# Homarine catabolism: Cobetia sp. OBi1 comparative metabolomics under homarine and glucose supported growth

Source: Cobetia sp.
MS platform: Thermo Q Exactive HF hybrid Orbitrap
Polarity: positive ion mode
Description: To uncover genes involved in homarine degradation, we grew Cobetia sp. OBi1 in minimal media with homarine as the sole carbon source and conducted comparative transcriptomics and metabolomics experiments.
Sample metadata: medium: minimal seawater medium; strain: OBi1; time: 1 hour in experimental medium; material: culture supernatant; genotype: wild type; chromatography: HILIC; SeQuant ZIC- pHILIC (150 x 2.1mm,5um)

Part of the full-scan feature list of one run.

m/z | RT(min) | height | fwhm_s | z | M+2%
222.951 | 16.51 | 3.8e4 | 78 | - | -
115.965 | 16.51 | 3.1e4 | 40 | - | -
165.991 | 16.51 | 3.0e4 | 43 | - | -
232.912 | 16.51 | 2.5e4 | 49 | - | -
200.969 | 16.53 | 9.6e4 | 82 | - | -
186.953 | 16.54 | 1.1e5 | 175 | - | -
164.971 | 16.54 | 7.2e4 | 83 | - | -
183.018 | 16.54 | 2.5e4 | 48 | - | -
198.009 | 16.54 | 1.8e4 | 84 | - | -
290.976 | 16.56 | 5.6e4 | 87 | - | -
292.971 | 16.56 | 3.0e4 | 50 | - | -
208.021 | 16.56 | 2.5e4 | 48 | - | -
289.941 | 16.56 | 1.7e4 | 47 | - | -
196.995 | 16.56 | 1.7e4 | 41 | - | -
210.930 | 16.57 | 4.1e4 | 64 | - | -
202.964 | 16.57 | 4.1e4 | 54 | - | -
164.137 | 16.57 | 1.8e4 | 222 | - | -
271.943 | 16.57 | 1.7e4 | 71 | - | -
72.082 | 16.59 | 1.5e5 | 21 | - | -
224.909 | 16.61 | 2.4e4 | 23 | - | -
166.966 | 16.62 | 3.6e4 | 43 | - | -
170.998 | 16.62 | 2.2e4 | 49 | - | -
183.010 | 16.65 | 3.8e4 | 63 | - | -
181.998 | 16.65 | 3.8e4 | 63 | - | -
288.290 | 16.65 | 1.7e4 | 45 | - | -
181.015 | 16.67 | 7.8e4 | 70 | - | -
325.998 | 16.67 | 2.4e4 | 35 | - | -
308.948 | 16.67 | 2.0e4 | 51 | - | -
211.011 | 16.67 | 1.9e4 | 69 | - | -
113.108 | 16.68 | 1.4e5 | 10 | - | -
130.159 | 16.68 | 1.3e5 | 18 | - | -
209.013 | 16.68 | 1.2e5 | 213 | - | -
214.984 | 16.68 | 1.2e5 | 176 | - | -
194.998 | 16.68 | 9.9e4 | 187 | - | -
216.980 | 16.68 | 5.1e4 | 75 | - | -
268.993 | 16.68 | 4.0e4 | 60 | - | -
210.029 | 16.68 | 2.9e4 | 43 | - | -
152.092 | 16.68 | 2.3e4 | 38 | - | -
224.946 | 16.68 | 2.2e4 | 47 | - | -
198.018 | 16.70 | 2.3e4 | 75 | - | -
133.097 | 16.70 | 2.3e4 | 50 | - | -
169.002 | 16.72 | 4.8e4 | 69 | - | -
270.989 | 16.72 | 2.0e4 | 28 | - | -
330.968 | 16.72 | 2.0e4 | 28 | - | -
371.891 | 16.72 | 2.0e4 | 31 | - | -
84.064 | 16.73 | 1.3e5 | 11 | - | -
305.919 | 16.73 | 2.5e4 | 54 | - | -
111.081 | 16.73 | 1.8e4 | 18 | - | -
180.982 | 16.75 | 7.4e4 | 186 | - | -
188.948 | 16.76 | 4.9e4 | 68 | - | -
94.046 | 16.78 | 8.4e4 | 73 | - | -
306.953 | 16.81 | 4.8e4 | 48 | - | -
82.053 | 16.81 | 1.7e4 | 73 | - | -
113.108 | 16.83 | 1.5e5 | 16 | - | -
284.971 | 16.83 | 2.4e4 | 57 | - | -
249.962 | 16.88 | 3.0e4 | 58 | - | -
84.064 | 16.92 | 1.5e5 | 11 | - | -
75.101 | 16.92 | 1.1e5 | 10 | - | -
164.128 | 16.92 | 2.2e4 | 59 | - | -
240.957 | 16.95 | 1.9e4 | 10 | - | -
148.112 | 16.95 | 1.8e4 | 74 | - | -
160.023 | 16.95 | 1.8e4 | 11 | - | -
125.038 | 16.97 | 1.4e5 | 30 | - | -
111.092 | 16.97 | 1.2e5 | 129 | 1 | -
74.061 | 16.97 | 1.1e5 | 47 | - | -
96.056 | 16.97 | 7.2e4 | 17 | - | -
120.056 | 16.97 | 4.8e4 | 20 | - | -
107.061 | 16.97 | 3.2e4 | 14 | - | -
144.081 | 16.97 | 2.3e4 | 10 | - | -
86.061 | 16.99 | 1.1e5 | 69 | - | -
95.050 | 16.99 | 9.2e4 | 81 | - | -
159.023 | 16.99 | 1.9e4 | 10 | - | -
148.087 | 16.99 | 1.8e4 | 118 | - | -
60.067 | 17.00 | 5.0e4 | 374 | - | -
141.139 | 17.00 | 1.8e4 | 22 | - | -
102.092 | 17.02 | 1.4e5 | 323 | - | -
75.101 | 17.02 | 1.2e5 | 7 | - | -
138.092 | 17.02 | 3.3e4 | 329 | - | -
301.068 | 17.02 | 2.8e4 | 77 | - | -
70.041 | 17.02 | 2.1e4 | 23 | - | -
84.081 | 17.02 | 1.9e4 | 100 | - | -
130.159 | 17.03 | 1.4e5 | 314 | - | -
86.097 | 17.03 | 2.5e4 | 19 | - | -
216.095 | 17.03 | 2.3e4 | 17 | - | -
126.078 | 17.03 | 2.2e4 | 20 | - | -
136.076 | 17.03 | 2.1e4 | 207 | - | -
106.066 | 17.03 | 1.8e4 | 17 | - | -
119.061 | 17.03 | 1.8e4 | 49 | - | -
113.108 | 17.05 | 1.5e5 | 5 | 1 | -
140.071 | 17.08 | 2.4e4 | 25 | - | -
137.984 | 17.09 | 1.3e5 | 171 | - | -
136.950 | 17.09 | 4.5e4 | 115 | - | -
432.239 | 17.09 | 1.9e4 | 54 | - | -
370.983 | 17.14 | 2.0e4 | 164 | - | -
188.129 | 17.14 | 1.8e4 | 42 | - | -
101.072 | 17.16 | 1.1e5 | 31 | - | -
283.070 | 17.16 | 6.7e4 | 421 | - | -
316.045 | 17.16 | 1.8e4 | 54 | - | -
300.977 | 17.17 | 2.1e4 | 43 | - | -
411.990 | 17.17 | 1.8e4 | 71 | - | -
84.064 | 17.19 | 1.2e5 | 16 | - | -
125.038 | 17.24 | 1.4e5 | 13 | - | -
100.113 | 17.25 | 1.5e5 | 52 | - | -
113.108 | 17.25 | 1.4e5 | 14 | - | -
95.050 | 17.25 | 8.7e4 | 6 | - | -
351.938 | 17.25 | 3.7e4 | 85 | - | -
128.071 | 17.25 | 1.8e4 | 60 | - | -
125.038 | 17.30 | 1.3e5 | 5 | - | -
136.950 | 17.30 | 5.0e4 | 13 | - | -
335.979 | 17.30 | 1.8e4 | 74 | - | -
302.102 | 17.31 | 2.6e4 | 66 | - | -
323.063 | 17.31 | 2.2e4 | 25 | - | -
199.042 | 17.31 | 1.9e4 | 119 | - | -
346.983 | 17.31 | 1.9e4 | 58 | - | -
318.113 | 17.33 | 3.4e4 | 50 | - | -
62.983 | 17.38 | 1.6e5 | 51 | - | -
131.082 | 17.38 | 1.8e4 | 50 | - | -
453.903 | 17.39 | 1.8e4 | 54 | - | -
95.044 | 17.41 | 1.9e4 | 34 | - | -
125.091 | 17.41 | 1.8e4 | 142 | - | -
183.161 | 17.44 | 2.2e4 | 56 | - | -
318.080 | 17.46 | 3.5e4 | 147 | - | -
89.108 | 17.47 | 3.5e4 | 437 | - | -
128.107 | 17.47 | 1.7e4 | 45 | - | -
536.166 | 17.49 | 1.7e4 | 57 | - | -
86.061 | 17.52 | 9.3e4 | 22 | - | -
122.007 | 17.53 | 1.4e5 | 194 | - | -
262.092 | 17.57 | 2.3e4 | 175 | - | -
240.957 | 17.57 | 1.8e4 | 42 | - | -
100.040 | 17.58 | 1.7e4 | 57 | - | -
250.051 | 17.58 | 1.7e4 | 60 | - | -
84.064 | 17.63 | 1.2e5 | 8 | - | -
113.108 | 17.64 | 1.4e5 | 13 | - | -
261.076 | 17.68 | 1.8e4 | 222 | - | -
125.038 | 17.69 | 1.5e5 | 42 | - | -
136.950 | 17.69 | 5.6e4 | 81 | - | -
73.077 | 17.72 | 1.1e5 | 10 | - | -
108.081 | 17.72 | 1.8e4 | 60 | - | -
118.087 | 17.74 | 1.5e5 | 156 | - | -
75.101 | 17.82 | 1.1e5 | 44 | - | -
284.971 | 17.87 | 2.6e4 | 57 | - | -
124.087 | 17.88 | 1.6e5 | 9 | - | -
113.108 | 17.88 | 1.5e5 | 22 | 1 | -
325.998 | 17.88 | 1.7e4 | 71 | - | -
97.052 | 17.88 | 1.7e4 | 15 | - | -
208.021 | 17.90 | 2.1e4 | 22 | - | -
74.061 | 17.93 | 1.1e5 | 38 | - | -
216.096 | 17.94 | 2.5e4 | 46 | - | -
101.072 | 17.96 | 1.1e5 | 43 | - | -
145.986 | 17.96 | 1.8e4 | 68 | - | -
62.983 | 18.01 | 1.5e5 | 9 | - | -
73.077 | 18.01 | 1.1e5 | 47 | - | -
86.061 | 18.01 | 9.7e4 | 15 | - | -
154.948 | 18.04 | 1.9e4 | 31 | - | -
181.015 | 18.05 | 5.0e4 | 119 | - | -
115.965 | 18.05 | 2.1e4 | 156 | - | -
167.107 | 18.05 | 1.7e4 | 92 | - | -
241.155 | 18.07 | 2.0e4 | 190 | - | -
208.021 | 18.09 | 2.0e4 | 39 | - | -
224.909 | 18.10 | 2.0e4 | 107 | - | -
323.063 | 18.12 | 2.0e4 | 52 | - | -
62.983 | 18.13 | 1.5e5 | 4 | - | -
100.113 | 18.13 | 1.0e5 | 10 | - | -
166.966 | 18.13 | 2.6e4 | 112 | - | -
125.038 | 18.15 | 1.5e5 | 8 | - | -
95.050 | 18.15 | 9.6e4 | 41 | - | -
194.006 | 18.20 | 1.8e4 | 25 | - | -
113.108 | 18.23 | 1.3e5 | 5 | - | -
101.985 | 18.29 | 1.8e4 | 55 | - | -
250.051 | 18.29 | 1.8e4 | 37 | - | -
165.991 | 18.32 | 2.7e4 | 82 | - | -
536.166 | 18.32 | 1.8e4 | 51 | - | -
62.983 | 18.34 | 1.6e5 | 13 | - | -
213.160 | 18.34 | 1.8e4 | 46 | - | -
75.101 | 18.35 | 1.1e5 | 37 | - | -
183.010 | 18.40 | 2.1e4 | 137 | - | -
308.948 | 18.40 | 2.0e4 | 138 | - | -
131.163 | 18.40 | 1.7e4 | 38 | - | -
62.983 | 18.43 | 1.4e5 | 8 | - | -
145.097 | 18.43 | 2.1e4 | 21 | - | -
199.006 | 18.43 | 2.0e4 | 100 | - | -
95.044 | 18.45 | 1.7e4 | 23 | - | -
273.127 | 18.46 | 2.1e4 | 58 | - | -
183.018 | 18.46 | 1.8e4 | 87 | - | -
280.984 | 18.49 | 2.9e4 | 152 | - | -
113.108 | 18.51 | 1.4e5 | 26 | - | -
180.982 | 18.51 | 7.2e4 | 113 | - | -
230.065 | 18.51 | 1.8e4 | 29 | - | -
256.227 | 18.51 | 1.7e4 | 24 | - | -
101.072 | 18.52 | 1.0e5 | 10 | - | -
73.077 | 18.54 | 9.7e4 | 7 | - | -
130.098 | 18.54 | 3.0e4 | 60 | - | -
453.903 | 18.56 | 1.7e4 | 42 | - | -
230.917 | 18.59 | 5.3e4 | 153 | - | -
306.953 | 18.60 | 3.9e4 | 132 | - | -
292.971 | 18.60 | 2.8e4 | 100 | - | -
289.941 | 18.60 | 2.0e4 | 113 | - | -
62.983 | 18.62 | 1.6e5 | 7 | - | -
95.050 | 18.62 | 1.0e5 | 18 | - | -
232.912 | 18.62 | 2.1e4 | 159 | - | -
